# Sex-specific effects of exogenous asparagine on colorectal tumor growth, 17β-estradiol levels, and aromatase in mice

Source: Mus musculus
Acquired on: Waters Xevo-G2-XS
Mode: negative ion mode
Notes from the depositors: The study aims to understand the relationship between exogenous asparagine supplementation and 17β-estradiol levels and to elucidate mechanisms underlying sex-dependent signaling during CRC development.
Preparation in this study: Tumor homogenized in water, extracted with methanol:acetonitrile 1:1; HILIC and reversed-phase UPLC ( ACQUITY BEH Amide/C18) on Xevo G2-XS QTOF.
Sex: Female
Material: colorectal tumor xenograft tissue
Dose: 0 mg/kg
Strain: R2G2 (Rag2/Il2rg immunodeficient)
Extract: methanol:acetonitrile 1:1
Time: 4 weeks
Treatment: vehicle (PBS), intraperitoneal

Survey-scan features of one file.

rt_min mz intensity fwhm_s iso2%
0.75 742.506 7.6e4 2 -
0.75 299.256 6.9e4 2 -
0.75 762.529 4.7e4 2 109
0.75 313.236 3.9e4 1 -
0.75 239.237 3.0e4 1 -
0.75 445.271 2.9e4 1 -
0.75 685.407 2.5e4 1 -
0.75 740.517 2.3e4 2 -
0.75 157.122 2.0e4 3 -
0.75 980.763 1.7e4 1 40
0.75 352.193 1.4e4 1 -
0.75 789.524 1.4e4 2 -
0.75 787.511 1.2e4 1 -
0.75 978.746 1.1e4 2 -
0.75 419.256 8.4e5 1 3
0.75 391.224 2.9e5 1 -
0.75 417.240 2.5e5 1 -
0.75 309.169 1.2e5 2 -
0.75 904.617 1.0e5 1 62
0.75 798.540 6.4e4 1 -
0.75 415.223 3.2e4 1 -
0.75 433.307 2.1e4 1 -
0.75 876.584 1.9e4 1 -
0.75 902.601 1.9e4 1 -
0.75 716.516 1.8e4 2 -
0.75 193.158 1.8e4 2 -
0.75 878.594 1.5e4 2 -
0.75 202.015 1.5e4 1 -
0.75 241.994 1.3e4 2 -
0.75 714.500 1.3e4 3 -
0.75 733.511 1.0e4 3 -
0.76 747.521 8.0e6 2 16
0.76 775.548 3.8e6 1 7
0.76 333.256 3.2e6 1 1
0.76 745.504 1.5e6 1 -
0.76 463.281 4.9e5 1 -
0.76 794.506 4.7e5 4 -
0.76 747.794 4.7e5 1 -
0.76 743.487 4.0e5 1 -
0.76 293.173 3.9e5 2 -
0.76 461.266 3.6e5 1 -
0.76 377.245 3.2e5 1 -
0.76 792.493 2.9e5 2 -
0.76 719.487 2.7e5 1 -
0.76 748.015 2.1e5 1 -
0.76 236.103 1.0e5 2 -
0.76 721.498 9.6e4 1 -
0.76 221.151 8.1e4 3 -
0.76 269.210 4.8e4 3 -
0.76 407.255 4.5e4 1 -
0.76 761.531 4.2e4 2 -
0.76 485.265 2.4e4 1 -
0.76 220.145 2.3e4 2 -
0.76 693.467 1.5e4 2 -
0.76 691.452 1.3e4 2 -
0.76 509.265 1.2e4 1 -
0.76 760.520 1.1e4 3 -
0.76 491.310 1.1e4 1 -
0.76 437.267 3.6e5 1 -
0.76 447.134 1.3e5 1 -
0.76 435.252 9.4e4 1 -
0.76 465.297 9.1e4 2 -
0.76 513.274 8.6e4 1 -
0.76 241.179 6.2e4 2 -
0.76 311.221 3.3e4 2 -
0.76 187.131 3.0e4 2 -
0.76 674.509 1.8e4 3 17
0.76 357.154 1.6e4 1 -
0.76 267.195 1.1e4 1 -
0.77 213.147 5.5e4 1 -
0.77 239.164 4.1e4 1 -
0.77 129.053 2.3e4 2 -
0.77 243.193 2.2e4 2 -
0.77 285.096 1.4e4 2 -
0.77 690.505 1.1e4 2 -
0.77 758.575 6.7e4 1 -
0.77 854.670 5.2e4 1 -
0.77 725.489 4.8e4 2 -
0.77 724.483 3.8e4 2 -
0.77 808.664 3.3e4 1 -
0.77 215.163 3.1e4 2 -
0.77 856.682 2.6e4 1 20
0.77 723.474 1.9e4 2 -
0.77 868.681 1.8e4 1 -
0.77 711.474 1.8e4 2 -
0.77 852.655 1.7e4 1 -
0.77 810.675 1.5e4 2 18
0.77 241.071 1.2e4 1 -
0.77 806.646 1.1e4 1 -
0.77 828.640 1.1e4 1 -
0.78 744.559 2.2e5 1 -
0.78 698.552 1.6e5 1 -
0.78 283.260 5.1e4 2 -
0.78 209.154 4.0e4 4 -
0.78 742.541 3.7e4 1 -
0.78 696.539 2.7e4 1 -
0.78 712.480 2.3e4 2 -
0.98 119.975 2.4e4 38 -
1.01 289.166 1.8e5 4 -
1.03 375.228 3.0e4 16 -
1.06 194.011 1.4e5 16 -
1.15 289.162 2.5e5 5 -
1.22 289.166 2.7e5 9 -
1.28 794.505 1.1e4 19 -
1.34 255.229 1.3e4 7 -
1.34 175.070 1.8e4 10 -
1.35 745.499 2.7e4 21 -
1.36 111.019 2.2e4 12 -
1.37 333.256 3.3e4 17 -
1.37 854.668 1.3e4 20 -
1.44 747.517 3.4e5 31 -
1.44 775.547 9.0e4 32 -
1.44 698.554 1.2e4 19 -
1.45 255.232 1.2e4 2 -
1.47 136.006 1.8e4 14 -
1.47 744.558 2.2e4 20 -
1.48 163.016 1.2e4 13 -
1.59 122.974 2.9e4 52 -
1.60 245.103 2.0e4 4 -
1.61 342.086 2.1e4 16 -
1.62 241.081 4.6e4 12 -
1.62 134.046 3.2e4 14 -
1.62 296.080 2.2e4 17 7
1.63 773.530 6.3e4 36 -
1.64 255.232 3.3e4 16 -
1.64 283.263 1.5e4 16 -
1.64 836.577 1.5e4 22 -
1.64 196.010 1.3e4 25 -
1.66 772.527 1.2e5 19 -
1.66 135.043 6.6e4 11 -
1.66 329.232 1.6e4 14 -
1.66 279.232 1.5e4 13 -
1.66 187.132 1.4e4 14 -
1.67 838.592 1.4e4 24 -
1.69 774.539 1.0e5 21 -
1.69 211.095 1.3e4 12 -
1.69 810.563 3.1e4 22 -
1.69 834.563 1.2e4 24 -
1.69 876.573 1.0e4 22 -
1.75 878.588 1.4e4 24 -
1.78 746.510 3.5e5 18 -
1.78 811.566 1.4e4 23 -
1.80 868.602 1.3e4 21 -
1.81 242.175 4.1e4 10 -
1.83 852.574 3.4e4 17 -
1.84 850.560 3.1e4 15 -
1.84 812.575 1.5e4 18 -
1.85 790.537 2.7e4 15 -
1.85 855.593 2.3e4 19 -
1.86 853.577 1.6e4 18 -
1.88 854.591 5.5e4 17 -
1.88 856.604 3.0e4 14 -
1.90 786.563 1.3e4 14 -
1.91 762.510 1.2e4 8 -
1.93 827.562 3.7e4 13 -
1.94 788.575 1.8e4 13 -
1.95 828.576 2.3e5 11 -
1.95 831.595 1.3e5 13 -
1.95 826.561 8.6e4 13 -
1.97 846.612 2.4e4 6 -
2.01 936.594 1.1e4 10 -
2.02 938.612 1.4e4 11 -
2.04 820.586 2.7e4 6 -
2.05 157.049 2.7e4 10 -
2.05 179.034 5.8e4 10 1
2.06 804.730 2.0e4 16 -
2.06 802.718 1.3e4 10 -
2.06 872.599 1.4e4 13 -
2.09 821.571 1.3e4 19 -
2.10 847.594 1.8e4 18 -
2.12 788.541 1.2e4 3 -
2.25 800.549 1.8e4 23 -
2.27 772.529 2.0e5 4 -
2.27 836.578 1.7e4 5 -
2.27 838.592 1.5e4 5 -
2.27 834.568 1.1e4 3 -
2.27 774.542 2.1e5 5 -
2.28 748.526 4.7e5 6 -
2.28 810.563 3.2e4 4 -
2.28 824.579 1.5e4 5 -
2.29 746.512 7.6e5 5 -
2.29 746.790 1.7e4 3 -
2.29 878.590 1.3e4 5 -
2.30 750.544 4.4e5 6 -
2.30 852.578 2.6e4 5 -
2.30 868.606 2.0e4 4 -
2.30 866.588 1.1e4 4 -
2.31 722.514 8.9e5 4 20
2.31 722.787 2.3e4 3 -
2.31 720.495 1.3e4 6 -
2.31 854.592 5.1e4 5 -
2.31 850.564 2.3e4 4 -
2.31 780.578 1.9e4 18 -
2.31 812.577 1.3e4 6 -
2.31 789.529 1.1e4 3 -
2.32 754.572 2.7e4 8 -
2.32 814.587 1.1e4 6 -
2.32 826.562 7.5e4 4 -
2.32 858.620 1.8e4 8 23
2.33 725.529 5.3e4 4 -
2.33 786.563 1.4e4 4 -
2.33 840.579 3.1e4 4 -
2.33 794.566 1.8e4 29 -
2.33 765.530 1.7e4 6 -
2.33 870.620 1.2e4 5 -
2.34 766.538 1.7e5 5 -
2.34 726.543 1.7e5 5 -
2.34 762.510 2.4e4 3 -
2.34 828.576 2.0e5 4 -
2.34 728.556 5.8e4 13 -
2.35 830.592 3.8e5 5 -
2.35 844.607 1.6e5 4 33
2.35 842.591 8.4e4 3 -
2.35 768.550 6.2e4 6 -
2.35 698.513 2.0e5 5 -
2.35 770.568 6.2e4 6 29
2.36 832.606 1.2e5 6 7
2.37 700.529 3.2e5 9 -
2.37 818.589 3.7e5 6 -
2.38 816.575 2.3e5 6 -
2.38 800.543 1.7e4 4 -
2.38 804.576 1.1e6 5 8
2.38 802.560 5.9e5 5 -
2.38 804.866 2.0e4 4 -
2.39 819.594 1.4e5 6 -
2.39 672.495 6.0e4 7 -
2.39 740.523 2.1e5 6 -
2.39 738.506 2.3e4 8 -
2.40 742.538 6.8e5 8 -
2.40 790.559 1.2e5 5 -
2.40 742.814 1.3e4 5 -
2.41 744.554 3.0e5 9 -
2.41 776.546 2.8e5 5 -
2.42 791.564 3.9e4 4 -
2.43 714.509 2.2e5 5 -
2.43 792.573 1.4e5 6 -
2.44 716.523 3.6e5 6 21
2.44 764.544 7.2e4 4 -
2.44 702.537 3.5e4 12 -
2.44 778.561 3.4e5 5 8
2.45 750.532 1.9e5 5 11
2.45 688.490 4.6e4 5 -
2.45 690.506 3.6e4 5 8
2.45 765.546 2.8e4 5 -
2.45 712.485 2.0e4 9 -
2.45 674.507 1.5e4 10 -
2.45 703.542 1.1e4 11 18
2.47 555.272 3.7e4 2 11
2.48 212.075 2.0e5 52 -
2.48 724.487 4.6e4 7 -
2.48 723.485 4.2e4 7 -
2.48 723.977 2.8e4 8 -
2.48 711.475 2.5e4 7 -
2.48 710.468 2.0e4 8 -
2.48 725.992 1.6e4 8 5
2.48 730.567 1.2e4 13 -
2.48 531.272 1.1e4 3 -
2.48 756.585 1.0e4 17 -
2.48 697.465 1.2e4 8 -
2.49 724.985 2.9e4 8 -
2.50 511.303 5.4e4 3 5
2.51 509.288 1.7e5 2 -
2.51 134.046 2.1e4 13 -
2.51 124.990 1.7e4 8 -
2.51 986.609 5.5e4 3 -
2.51 960.593 3.9e4 4 18
2.51 1002.642 3.1e4 3 24
2.51 976.624 2.6e4 3 17
2.51 753.356 1.6e4 2 -
2.51 958.574 1.3e4 4 -
2.51 1000.635 1.1e4 4 -
2.52 988.622 4.3e4 4 15
2.52 944.597 3.8e4 4 32
2.52 414.061 3.3e4 3 6
2.52 405.114 2.6e4 3 5
2.52 306.056 1.8e4 3 -
2.52 331.077 1.7e4 3 -
2.52 361.124 1.6e4 3 -
2.52 401.119 1.3e4 3 -
2.52 972.626 1.1e4 4 81
2.53 243.062 1.9e6 5 -
2.53 487.132 3.7e5 3 2
2.53 507.274 1.7e5 2 -
2.53 200.055 1.1e5 4 1
2.53 243.343 3.5e4 4 -
2.53 289.065 2.2e4 4 5
2.53 751.340 1.7e4 2 -
2.53 110.023 1.4e4 4 -
2.53 152.033 1.4e4 4 -
2.53 153.030 1.1e4 4 -
2.54 483.271 1.1e5 2 3
2.54 727.340 1.0e4 2 9
2.54 245.064 2.1e4 4 -
2.56 481.256 1.9e4 3 -
2.56 111.019 2.8e4 9 -
2.57 142.997 1.4e4 9 -
2.59 523.107 2.2e4 4 33
2.59 796.550 1.2e4 8 -
2.60 282.038 4.9e4 3 -
2.60 794.544 2.6e4 8 -
2.60 768.532 2.3e4 7 -
2.60 279.040 2.1e6 5 29
2.60 279.338 3.8e4 7 -
2.60 281.206 3.4e4 5 -
2.61 226.996 2.4e4 11 -
2.61 795.548 1.1e4 8 -
2.65 135.030 8.7e5 5 -
2.65 92.025 3.1e4 5 -
2.65 171.006 1.5e4 4 96
2.68 302.067 3.1e5 5 28
2.77 462.333 2.1e4 4 29
2.77 283.263 1.7e4 4 -
2.77 498.307 1.4e4 4 59
2.78 460.319 1.4e4 4 -
2.78 281.247 1.4e4 5 -
2.80 847.643 4.4e4 5 -
2.80 849.653 2.3e4 11 -
2.80 845.629 1.7e4 5 -
2.80 797.652 1.4e4 7 -
2.82 434.303 2.3e4 4 34
2.82 741.551 2.2e4 4 -
2.82 470.278 1.1e4 4 67
2.83 740.552 2.5e4 4 -
2.85 152.002 1.7e5 2 3
2.85 739.547 7.7e4 5 -
2.85 737.536 9.5e4 5 -
2.85 689.556 3.0e4 7 -
2.85 255.232 2.1e4 6 -
2.85 226.996 1.8e4 2 -
2.85 279.037 1.8e4 2 31
2.85 173.006 1.2e4 2 -
2.86 857.672 1.3e4 3 -
2.86 750.577 1.1e4 5 -
2.89 227.200 1.7e4 3 -
2.89 761.579 3.2e5 4 11
2.89 687.545 2.4e5 4 -
2.89 759.563 3.3e4 3 -
2.90 747.563 5.2e5 4 9
2.90 745.548 5.9e4 3 -
2.90 685.527 2.7e4 4 -
2.91 859.602 1.6e4 4 18
2.91 546.392 1.5e4 5 -
2.92 733.547 1.4e4 3 -
2.93 719.531 2.0e4 4 11
2.94 518.360 1.5e4 3 -
2.95 492.345 1.6e4 3 6
2.96 490.328 2.3e4 3 -
2.97 374.173 1.1e4 3 -
2.98 538.350 1.8e4 3 -
2.98 464.313 1.5e5 3 3
2.98 524.335 2.4e4 3 -
2.99 834.527 4.7e4 4 22
2.99 566.345 1.1e4 3 -
3.01 462.299 2.6e5 4 -
3.01 909.546 4.0e4 4 -
3.01 810.526 2.0e4 5 -
3.01 911.560 2.0e4 4 -
3.02 885.549 7.9e5 4 16
3.02 883.533 7.0e4 4 -
3.02 885.848 2.1e4 3 -
3.02 913.577 1.7e4 4 23
3.03 540.330 1.4e4 3 -
3.04 881.514 1.3e4 4 -
3.04 594.376 1.2e4 3 11
3.05 436.283 4.5e5 3 2
3.05 857.515 7.9e4 3 -
3.05 478.292 2.4e4 3 -
3.06 889.576 3.0e4 7 -
3.07 568.360 1.1e5 3 4
3.07 582.373 4.3e4 3 5
3.07 508.339 3.0e4 3 5
3.08 192.031 1.1e4 11 -
3.08 859.530 4.0e4 4 -
3.09 566.347 1.8e5 3 -
3.09 580.359 7.7e4 3 -
3.09 786.528 5.9e4 11 -
3.09 861.549 1.9e5 4 -
3.09 506.324 5.9e4 4 -
3.10 863.560 7.5e4 6 10
3.11 564.330 6.5e4 3 -
3.11 833.516 7.4e4 3 -
3.11 578.346 2.6e4 3 -
3.11 504.308 2.4e4 3 -
3.11 760.510 1.3e4 11 -
3.12 835.532 1.2e5 4 9
3.12 788.540 6.7e4 14 -
3.12 524.277 2.9e4 3 17
3.12 554.346 1.8e5 3 4
3.13 540.330 4.1e5 3 3
3.13 190.053 2.1e4 4 -
3.13 500.276 4.9e4 3 13
3.14 807.499 1.8e4 3 -
3.14 975.639 1.7e4 2 14
3.14 480.534 1.7e4 2 -
3.15 480.309 7.8e5 3 2
3.15 538.314 3.0e4 3 -
3.15 552.329 1.4e4 3 -
3.15 973.622 1.3e4 3 -
3.16 959.607 1.7e4 3 -
3.16 478.292 8.8e5 3 -
